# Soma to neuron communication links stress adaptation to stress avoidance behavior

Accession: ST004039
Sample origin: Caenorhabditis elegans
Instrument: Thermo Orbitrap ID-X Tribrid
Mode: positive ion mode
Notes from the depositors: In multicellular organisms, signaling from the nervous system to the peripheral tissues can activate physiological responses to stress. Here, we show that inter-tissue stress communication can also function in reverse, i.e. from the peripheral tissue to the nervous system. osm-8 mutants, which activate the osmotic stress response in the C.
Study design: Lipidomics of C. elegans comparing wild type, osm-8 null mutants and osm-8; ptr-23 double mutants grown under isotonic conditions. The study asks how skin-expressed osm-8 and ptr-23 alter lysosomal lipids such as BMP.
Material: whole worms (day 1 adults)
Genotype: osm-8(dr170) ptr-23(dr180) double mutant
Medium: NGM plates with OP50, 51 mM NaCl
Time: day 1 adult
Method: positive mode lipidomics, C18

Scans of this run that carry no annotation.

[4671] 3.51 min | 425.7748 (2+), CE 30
mzs = np.array([92.5739, 109.1010, 119.6049, 123.1162, 136.0372, 202.1070, 284.6821, 285.1830, 318.2098, 384.7363, 385.2373, 391.2870, 407.0318, 425.7741, 439.3901, 485.2861])
intensities = np.array([8, 16, 8, 44, 8, 26, 60, 17, 9, 52, 31, 9, 11, 100, 9, 14])

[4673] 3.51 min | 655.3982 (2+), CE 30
mzs = np.array([202.1070, 216.1225, 246.1333, 284.1863, 284.6817, 285.1852, 325.7230, 391.7442, 406.7487, 485.2841, 533.3308, 533.8342, 548.3395, 548.8399, 582.2421, 638.3112, 655.3973, 1012.6000])
intensities = np.array([28, 84, 81, 17, 23, 13, 14, 17, 17, 26, 17, 15, 30, 19, 28, 25, 100, 21])

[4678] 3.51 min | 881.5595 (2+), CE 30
mzs = np.array([166.1593, 184.0732, 184.1698, 185.0771, 202.1072, 285.1812, 385.2705, 467.3485, 503.3945, 689.9270, 690.4290, 730.9681, 731.4664, 881.5604, 1295.7836, 1296.7773, 1578.9399, 1579.9513])
intensities = np.array([3, 100, 17, 7, 6, 7, 5, 4, 3, 7, 4, 12, 7, 60, 8, 5, 5, 6])

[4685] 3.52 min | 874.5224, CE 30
mzs = np.array([124.9998, 184.0731, 185.0765, 874.5279])
intensities = np.array([2, 100, 4, 3])

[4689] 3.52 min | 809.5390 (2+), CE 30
mzs = np.array([166.1590, 184.0731, 202.1075, 385.2696, 467.3459, 517.3548, 567.3643, 617.9075, 618.4071, 658.9424, 659.4485, 668.4530, 809.5403, 868.5510, 1151.7236, 1152.7349, 1434.9100, 1435.9098])
intensities = np.array([7, 58, 12, 20, 7, 10, 7, 11, 8, 11, 7, 7, 100, 8, 11, 7, 23, 17])

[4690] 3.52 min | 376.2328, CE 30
mzs = np.array([59.0603, 88.1117, 97.0646, 99.0438, 123.0808, 184.0734, 246.1180, 276.7296, 298.7758, 331.1868])
intensities = np.array([67, 100, 79, 96, 97, 91, 61, 71, 59, 59])

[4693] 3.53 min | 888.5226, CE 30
mzs = np.array([124.9998, 184.0731, 185.0763, 888.5350])
intensities = np.array([2, 100, 4, 2])

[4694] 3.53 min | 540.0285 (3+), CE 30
mzs = np.array([202.1073, 284.1862, 327.2025, 334.7276, 335.2295, 375.7675, 385.2676, 439.9667, 476.3182, 476.8204, 485.2844, 540.0287, 585.3739, 586.3771, 717.9573, 718.4615, 718.9623, 868.5482])
intensities = np.array([44, 17, 17, 48, 23, 18, 11, 11, 31, 16, 22, 100, 32, 11, 35, 33, 21, 25])

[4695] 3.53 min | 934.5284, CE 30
mzs = np.array([124.9997, 184.0731, 185.0778])
intensities = np.array([2, 100, 3])

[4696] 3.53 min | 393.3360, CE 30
mzs = np.array([61.9453, 83.0854, 109.1017, 121.1002, 127.1117, 174.1207, 184.0730, 297.1467, 375.3265])
intensities = np.array([35, 34, 46, 37, 100, 34, 65, 35, 68])

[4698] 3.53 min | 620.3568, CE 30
mzs = np.array([86.0965, 184.0731])
intensities = np.array([3, 100])

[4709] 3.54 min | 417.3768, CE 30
mzs = np.array([88.1122, 95.0850, 109.1008, 121.1013, 135.9476, 184.0745, 265.2514, 297.2744, 298.2836, 339.2917])
intensities = np.array([52, 65, 46, 42, 38, 48, 72, 55, 100, 54])

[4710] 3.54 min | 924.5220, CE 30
mzs = np.array([144.1015, 184.0731])
intensities = np.array([3, 100])

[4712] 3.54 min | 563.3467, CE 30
mzs = np.array([70.9017, 88.1121, 139.0868, 149.0738, 184.0737, 327.2899])
intensities = np.array([31, 34, 100, 40, 33, 70])

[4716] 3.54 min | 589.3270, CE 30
mzs = np.array([84.0805, 119.0859, 123.1168, 123.9253, 184.0736, 202.1085])
intensities = np.array([67, 96, 100, 51, 96, 69])

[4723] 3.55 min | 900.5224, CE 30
mzs = np.array([125.0001, 184.0731, 185.0773, 717.4690])
intensities = np.array([2, 100, 3, 5])

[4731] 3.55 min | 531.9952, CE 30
mzs = np.array([119.0853, 120.0887, 133.0646, 473.2641])
intensities = np.array([100, 10, 13, 2])

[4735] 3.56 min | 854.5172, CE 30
mzs = np.array([124.9996, 184.0730, 185.0757])
intensities = np.array([3, 100, 3])

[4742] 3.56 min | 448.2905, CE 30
mzs = np.array([50.0001, 69.0698, 88.1121, 95.0855, 101.0591, 123.0803, 303.2311])
intensities = np.array([33, 33, 100, 48, 35, 52, 43])

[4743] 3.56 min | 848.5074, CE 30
mzs = np.array([124.9996, 184.0731, 185.0762, 665.4372, 848.5079])
intensities = np.array([2, 100, 4, 2, 2])

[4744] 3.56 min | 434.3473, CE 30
mzs = np.array([71.0440, 74.0961, 88.1122, 123.0809, 184.0735, 388.9270])
intensities = np.array([35, 48, 100, 42, 46, 39])

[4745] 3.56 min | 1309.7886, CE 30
mzs = np.array([143.0919, 184.0738, 200.7634, 216.1234, 246.1340, 298.2034, 328.2129, 1034.5747, 1309.7855])
intensities = np.array([18, 53, 22, 59, 52, 19, 29, 22, 100])

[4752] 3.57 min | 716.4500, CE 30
mzs = np.array([86.0963, 89.0595, 120.0574, 133.0862, 184.0731, 185.0775, 716.4473])
intensities = np.array([3, 4, 4, 2, 100, 2, 3])

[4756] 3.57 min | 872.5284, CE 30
mzs = np.array([124.9993, 184.0732, 185.0766, 689.4406, 872.5287])
intensities = np.array([2, 100, 4, 3, 5])

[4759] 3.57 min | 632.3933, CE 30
mzs = np.array([86.0675, 102.1273, 184.0732, 471.2342])
intensities = np.array([7, 68, 100, 8])

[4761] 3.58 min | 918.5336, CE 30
mzs = np.array([125.0001, 184.0731, 185.0772, 735.4738])
intensities = np.array([3, 100, 3, 2])

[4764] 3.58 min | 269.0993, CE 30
mzs = np.array([69.0700, 109.1011, 109.9585, 163.1487, 197.8884, 269.0998])
intensities = np.array([34, 58, 32, 30, 30, 100])

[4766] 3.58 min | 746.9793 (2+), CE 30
mzs = np.array([166.1588, 184.0731, 184.1696, 185.0770, 202.1078, 216.1227, 285.1824, 298.2013, 375.7689, 563.3751, 564.3797, 596.3846, 639.9177, 696.9348, 746.9802])
intensities = np.array([2, 100, 6, 4, 2, 9, 3, 3, 2, 2, 3, 4, 3, 4, 24])

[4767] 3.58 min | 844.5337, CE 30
mzs = np.array([124.9997, 184.0731, 185.0767, 844.5228])
intensities = np.array([2, 100, 4, 3])

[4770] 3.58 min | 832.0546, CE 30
mzs = np.array([102.0910, 123.1166, 124.9997, 184.0731, 184.1689, 185.0767, 202.1072, 680.9598, 681.4580, 832.0516])
intensities = np.array([5, 2, 2, 100, 7, 5, 3, 2, 2, 9])

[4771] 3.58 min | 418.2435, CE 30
mzs = np.array([52.1628, 67.3269, 72.7461, 88.1122, 123.0807, 217.4405])
intensities = np.array([52, 51, 58, 87, 100, 62])

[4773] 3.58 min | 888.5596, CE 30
mzs = np.array([184.0731, 185.0766])
intensities = np.array([100, 4])

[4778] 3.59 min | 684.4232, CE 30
mzs = np.array([86.0964, 146.9820, 184.0522, 184.0731, 185.0765, 303.9054, 501.3154, 502.3223, 625.3177, 684.4171])
intensities = np.array([6, 4, 5, 100, 2, 2, 16, 4, 9, 7])

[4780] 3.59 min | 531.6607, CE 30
mzs = np.array([119.0853, 120.0886, 123.1169, 133.0646, 473.2631])
intensities = np.array([100, 8, 2, 13, 2])

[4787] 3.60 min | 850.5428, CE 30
mzs = np.array([123.1167, 166.1590, 184.0732, 185.0768, 202.1073, 284.1857, 324.2148, 367.2589, 485.2858, 650.4390, 768.4640, 769.4659, 850.5405])
intensities = np.array([5, 2, 100, 3, 18, 2, 4, 3, 15, 4, 31, 4, 47])

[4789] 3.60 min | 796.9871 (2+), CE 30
mzs = np.array([166.1598, 184.0733, 184.1694, 185.0766, 202.1082, 216.1228, 285.1827, 298.2014, 360.1658, 375.7666, 548.3371, 589.3740, 689.9296, 690.4325, 746.9509, 747.4489, 796.9885, 1295.7961])
intensities = np.array([6, 100, 22, 9, 9, 29, 10, 7, 6, 5, 6, 7, 11, 7, 7, 6, 65, 6])

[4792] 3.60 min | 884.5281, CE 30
mzs = np.array([124.9993, 184.0732, 185.0765])
intensities = np.array([3, 100, 2])

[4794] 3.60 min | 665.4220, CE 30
mzs = np.array([86.0961, 184.0732, 185.0768, 186.0773])
intensities = np.array([3, 100, 9, 2])

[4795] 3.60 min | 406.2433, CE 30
mzs = np.array([81.0696, 88.1118, 97.0642, 99.0439, 101.0605, 102.0909, 109.1009, 114.0718, 123.1166, 169.0860, 184.0744, 202.1079, 260.2811, 275.0781, 385.7907])
intensities = np.array([61, 80, 65, 59, 63, 97, 63, 52, 92, 81, 67, 100, 55, 52, 62])

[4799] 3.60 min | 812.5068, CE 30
mzs = np.array([86.0964, 184.0732, 185.0764, 812.5005])
intensities = np.array([3, 100, 4, 4])

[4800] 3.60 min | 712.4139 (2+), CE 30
mzs = np.array([184.0731, 202.1066, 216.1226, 285.1829, 298.2007, 360.1640, 391.7452, 463.7655, 485.2887, 498.2932, 499.3008, 504.8047, 605.3533, 605.8526, 629.3303, 712.4150, 1126.6149, 1127.6195])
intensities = np.array([100, 10, 42, 5, 7, 5, 5, 7, 5, 4, 5, 7, 14, 8, 4, 26, 10, 7])

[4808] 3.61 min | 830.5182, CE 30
mzs = np.array([124.9996, 184.0731, 185.0755, 830.5253])
intensities = np.array([2, 100, 3, 3])

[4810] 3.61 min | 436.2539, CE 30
mzs = np.array([67.0362, 88.0945, 110.0749, 226.8511])
intensities = np.array([84, 100, 90, 100])

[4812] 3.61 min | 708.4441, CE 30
mzs = np.array([86.0965, 146.9818, 184.0731, 185.0764, 202.8856, 490.9555, 525.3543, 525.4478, 607.5522, 649.3485])
intensities = np.array([7, 4, 100, 5, 2, 3, 45, 3, 2, 11])

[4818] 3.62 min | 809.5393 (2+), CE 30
mzs = np.array([166.1589, 184.0731, 184.1693, 202.1072, 285.1811, 302.1963, 385.2690, 517.3557, 617.9078, 618.4086, 658.9447, 659.4466, 809.5393, 868.5517, 1151.7295, 1152.7390, 1434.9093, 1435.9062])
intensities = np.array([6, 21, 23, 10, 6, 6, 14, 9, 12, 8, 17, 12, 100, 6, 12, 6, 17, 11])

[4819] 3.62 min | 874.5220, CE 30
mzs = np.array([184.0731, 185.0764, 691.4545, 874.5306])
intensities = np.array([100, 4, 2, 2])

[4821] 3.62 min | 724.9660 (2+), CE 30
mzs = np.array([184.0731, 202.1072, 216.1228, 284.1851, 285.1807, 298.2013, 385.2709, 476.3153, 485.2864, 517.3564, 574.3701, 617.9055, 618.4079, 724.9662, 768.4662, 1151.7334, 1265.7616, 1266.7550])
intensities = np.array([100, 11, 43, 8, 7, 7, 8, 8, 8, 11, 8, 13, 8, 79, 6, 13, 13, 7])

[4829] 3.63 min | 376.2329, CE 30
mzs = np.array([62.9342, 95.0846, 97.0653, 99.0444, 113.0594, 123.0798, 171.1026, 184.0731, 216.2695, 272.8799])
intensities = np.array([65, 78, 86, 88, 63, 82, 86, 100, 73, 81])

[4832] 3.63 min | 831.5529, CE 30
mzs = np.array([102.0914, 123.1172, 125.0004, 146.1179, 166.1583, 184.0732, 184.1686, 185.0769, 202.1078, 285.1819, 385.2744, 680.9630, 831.5520])
intensities = np.array([5, 3, 2, 4, 2, 100, 8, 9, 3, 3, 2, 2, 12])

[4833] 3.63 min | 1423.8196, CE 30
mzs = np.array([166.1598, 184.0737, 216.1231, 285.1813, 298.2014, 360.1648, 362.7852, 499.3042, 581.3848, 782.4808, 926.5208, 1008.6185, 1209.7079, 1423.8129])
intensities = np.array([21, 20, 83, 17, 31, 22, 7, 18, 13, 12, 8, 13, 16, 100])

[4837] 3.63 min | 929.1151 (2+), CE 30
mzs = np.array([166.1590, 184.0732, 184.1702, 185.0771, 202.1076, 284.1866, 285.1826, 341.2448, 423.3185, 517.3629, 658.9492, 659.4490, 759.4955, 759.9883, 768.4672, 779.0287, 929.1158, 1434.9098])
intensities = np.array([7, 100, 10, 7, 8, 6, 5, 12, 5, 5, 7, 6, 10, 5, 7, 6, 67, 6])

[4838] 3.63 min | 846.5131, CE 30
mzs = np.array([184.0731, 185.0762])
intensities = np.array([100, 3])

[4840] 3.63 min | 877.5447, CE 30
mzs = np.array([124.9994, 184.0731, 185.0763, 695.4409])
intensities = np.array([2, 100, 5, 4])

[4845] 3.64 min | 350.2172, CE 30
mzs = np.array([73.3992, 74.2561, 184.0727, 320.6581])
intensities = np.array([64, 64, 100, 77])

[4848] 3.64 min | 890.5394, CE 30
mzs = np.array([124.9993, 184.0730, 185.0766, 707.4447])
intensities = np.array([2, 100, 3, 3])

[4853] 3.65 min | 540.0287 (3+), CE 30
mzs = np.array([184.1687, 202.1071, 284.1852, 285.1837, 334.7275, 335.2288, 375.7676, 439.6314, 476.3162, 476.8216, 485.2858, 506.6674, 540.0286, 585.3748, 717.9581, 718.4609, 868.5525, 869.5547])
intensities = np.array([15, 32, 13, 12, 55, 19, 23, 13, 23, 12, 13, 11, 100, 27, 21, 20, 17, 12])

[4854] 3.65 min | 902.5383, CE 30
mzs = np.array([184.0732, 185.0765])
intensities = np.array([100, 3])

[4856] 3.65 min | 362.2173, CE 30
mzs = np.array([68.9164, 99.0441, 101.0594, 111.0804, 184.0732, 274.8052])
intensities = np.array([38, 100, 53, 46, 44, 38])

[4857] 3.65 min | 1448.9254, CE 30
mzs = np.array([160.9942, 166.1587, 202.1073, 216.1226, 285.1813, 298.2006, 367.2590, 385.2702, 467.3467, 499.3017, 581.3789, 668.4454, 750.5267, 782.4771, 864.5646, 951.6251, 1065.6580, 1448.9243])
intensities = np.array([5, 11, 7, 21, 8, 10, 5, 12, 8, 9, 7, 7, 5, 5, 6, 6, 6, 100])

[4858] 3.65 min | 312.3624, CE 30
mzs = np.array([57.0003, 62.0599, 87.9891, 312.3624])
intensities = np.array([1, 2, 1, 100])

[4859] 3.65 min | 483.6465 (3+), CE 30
mzs = np.array([202.1070, 216.1229, 234.1786, 284.1832, 284.6829, 285.1834, 334.7293, 335.2295, 391.7452, 392.2457, 412.2739, 412.6059, 483.6453, 485.2844, 576.3703, 585.3764, 633.3862, 699.4044])
intensities = np.array([61, 92, 22, 29, 29, 27, 51, 19, 42, 23, 25, 27, 100, 34, 24, 38, 26, 34])

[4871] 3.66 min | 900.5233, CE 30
mzs = np.array([124.9997, 184.0731, 185.0766, 717.4626])
intensities = np.array([2, 100, 2, 4])

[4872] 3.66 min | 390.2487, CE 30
mzs = np.array([73.6093, 78.4546, 88.1120, 139.6346, 149.0239])
intensities = np.array([52, 62, 100, 55, 96])

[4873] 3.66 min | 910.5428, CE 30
mzs = np.array([104.1071, 124.9998, 184.0731, 185.0762, 186.0784, 216.1253, 727.4694, 851.4539])
intensities = np.array([2, 3, 100, 4, 2, 2, 3, 3])

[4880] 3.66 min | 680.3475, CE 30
mzs = np.array([102.0910, 177.7988, 184.0731, 337.0259, 469.1237, 525.1810, 581.2437, 637.3055])
intensities = np.array([4, 3, 100, 3, 3, 10, 29, 19])

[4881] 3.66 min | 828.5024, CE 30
mzs = np.array([184.0730, 185.0773])
intensities = np.array([100, 4])

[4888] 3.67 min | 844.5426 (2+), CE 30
mzs = np.array([166.1587, 184.0731, 202.1073, 216.1227, 284.1854, 285.1814, 298.2008, 312.7145, 341.2439, 423.3219, 454.3050, 485.2852, 541.3465, 595.8958, 715.9608, 844.5417, 1107.7058, 1390.8940])
intensities = np.array([15, 100, 13, 20, 6, 8, 16, 9, 10, 9, 8, 7, 6, 6, 7, 62, 6, 10])

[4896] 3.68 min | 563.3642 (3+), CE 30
mzs = np.array([202.1074, 216.1228, 284.1846, 284.6832, 285.1835, 312.7141, 313.2160, 325.7227, 341.2422, 391.7448, 432.7836, 485.2844, 491.9913, 492.3246, 492.6608, 541.3502, 563.3635, 696.4503])
intensities = np.array([50, 55, 22, 22, 17, 56, 23, 28, 22, 16, 17, 24, 39, 23, 18, 21, 100, 17])

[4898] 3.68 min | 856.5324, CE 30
mzs = np.array([124.9995, 184.0731, 185.0759, 856.5396])
intensities = np.array([3, 100, 3, 3])

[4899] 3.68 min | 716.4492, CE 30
mzs = np.array([86.0965, 89.0596, 119.0855, 120.0572, 123.1171, 133.0859, 184.0730, 185.0770, 716.4542])
intensities = np.array([3, 4, 3, 34, 4, 3, 100, 3, 3])

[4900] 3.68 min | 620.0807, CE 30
mzs = np.array([84.0806, 86.0962, 102.0914, 123.1168, 140.1429, 184.0732, 184.1689, 202.1073, 284.1853, 285.1824, 312.7146, 479.3354, 485.2866, 620.0817])
intensities = np.array([3, 3, 2, 4, 2, 100, 2, 7, 2, 3, 3, 4, 2, 3])

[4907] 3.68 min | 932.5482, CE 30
mzs = np.array([184.0730, 185.0767, 932.5500])
intensities = np.array([100, 3, 3])

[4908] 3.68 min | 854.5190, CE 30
mzs = np.array([184.0730, 185.0765])
intensities = np.array([100, 6])

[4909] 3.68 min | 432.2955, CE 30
mzs = np.array([50.0316, 84.8688, 88.1120, 99.0438, 115.0756, 119.0855, 123.1167, 231.9260])
intensities = np.array([30, 33, 100, 36, 68, 78, 35, 30])
